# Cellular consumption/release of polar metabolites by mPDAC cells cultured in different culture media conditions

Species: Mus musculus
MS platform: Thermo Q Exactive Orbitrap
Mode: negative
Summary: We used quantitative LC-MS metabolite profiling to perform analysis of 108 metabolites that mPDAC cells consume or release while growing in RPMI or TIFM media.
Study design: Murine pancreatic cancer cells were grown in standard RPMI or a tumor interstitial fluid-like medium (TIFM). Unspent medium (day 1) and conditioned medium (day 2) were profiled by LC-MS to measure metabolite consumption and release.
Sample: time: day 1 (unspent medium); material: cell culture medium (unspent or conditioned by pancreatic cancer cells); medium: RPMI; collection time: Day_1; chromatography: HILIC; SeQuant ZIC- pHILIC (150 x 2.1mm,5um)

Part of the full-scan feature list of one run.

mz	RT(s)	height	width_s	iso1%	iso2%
166.027	702	2.4e4	17	-	-
380.872	702	2.1e4	22	-	-
103.016	702	2.0e4	56	-	-
91.023	702	2.0e4	50	-	-
132.050	702	2.0e4	10	-	-
131.083	702	2.0e4	10	-	-
350.361	702	1.8e4	64	-	-
423.932	702	1.7e4	10	-	-
580.103	703	7.1e4	12	-	-
357.142	703	2.9e4	22	-	-
338.890	703	2.5e4	29	-	-
220.901	703	2.2e4	34	-	-
575.080	703	2.1e4	17	-	-
477.101	703	2.0e4	12	-	-
564.838	703	1.9e4	13	-	-
159.603	705	2.0e4	36	-	-
78.958	706	3.0e4	24	-	-
327.073	706	2.8e4	14	-	-
152.987	707	1.9e5	13	-	-
504.870	707	1.3e5	30	33	27
115.005	707	4.7e4	30	-	-
167.998	707	2.5e4	43	-	-
512.856	707	2.0e4	20	-	-
96.978	708	1.7e5	19	-	-
195.073	708	4.6e4	16	-	-
108.030	708	3.0e4	39	-	-
159.541	708	2.8e4	14	-	-
159.067	708	2.0e4	11	-	-
254.923	709	1.6e5	31	-	-
175.948	709	1.3e5	29	-	-
278.923	709	4.5e4	45	-	-
176.953	709	3.9e4	26	-	-
186.986	709	2.9e4	10	-	-
335.033	709	2.5e4	10	-	-
133.993	709	2.2e4	132	-	-
196.905	709	1.9e4	14	-	-
217.073	709	1.8e4	35	-	-
390.871	711	1.4e5	28	26	-
329.142	711	9.8e4	12	-	-
235.915	711	7.3e4	29	-	-
94.993	711	4.8e4	31	-	-
434.879	711	4.0e4	22	-	-
372.861	711	3.1e4	30	-	-
468.849	711	3.0e4	12	-	-
147.041	711	2.5e4	14	-	-
97.041	711	2.0e4	13	-	-
606.227	711	2.0e4	16	-	-
161.010	711	1.8e4	25	-	-
267.109	711	1.8e4	13	-	-
76.971	712	1.6e5	35	-	-
265.975	712	1.0e5	17	-	-
313.893	712	8.9e4	28	-	-
271.936	712	7.6e4	27	22	-
356.901	712	5.5e4	41	-	-
272.934	712	4.0e4	29	-	-
139.977	712	2.0e4	46	-	-
335.024	712	2.0e4	8	-	-
144.031	712	1.8e4	11	-	-
276.897	712	1.8e4	31	-	-
298.095	713	1.1e5	13	19	-
486.860	713	6.6e4	31	33	15
294.882	713	5.0e4	25	-	-
474.051	713	4.2e4	12	-	-
311.171	713	4.2e4	61	-	-
582.849	713	2.9e4	34	-	-
378.883	713	1.9e4	30	-	-
396.073	714	1.1e5	12	16	-
314.890	714	4.6e4	30	-	-
236.990	714	3.1e4	46	-	-
552.027	714	2.7e4	11	-	-
586.762	714	1.9e4	7	-	-
152.003	714	1.9e4	27	-	-
355.904	714	1.9e4	25	-	-
290.091	714	1.8e4	10	-	-
136.041	715	4.8e4	21	-	-
343.953	715	4.4e4	18	-	-
410.880	715	3.3e4	23	-	-
314.123	715	2.9e4	13	-	-
456.086	715	2.0e4	20	-	-
180.054	717	1.2e5	12	-	-
332.901	717	1.1e5	33	-	-
265.044	717	4.8e4	12	-	-
361.964	717	3.2e4	18	-	-
310.011	717	2.5e4	52	-	-
215.058	717	2.2e4	27	-	-
339.203	717	2.0e4	37	-	-
175.037	717	1.9e4	11	-	-
236.912	718	4.7e4	30	-	-
94.985	718	4.4e4	11	-	-
234.961	718	3.9e4	12	-	-
260.894	718	3.5e4	30	-	-
140.073	718	3.1e4	40	-	-
386.147	718	3.1e4	13	-	-
369.950	718	3.0e4	11	-	-
135.046	718	2.5e4	22	-	-
312.939	718	2.5e4	10	-	-
865.175	718	2.3e4	19	-	-
94.972	718	2.3e4	23	-	-
436.040	718	2.3e4	11	-	-
291.972	718	2.1e4	10	-	-
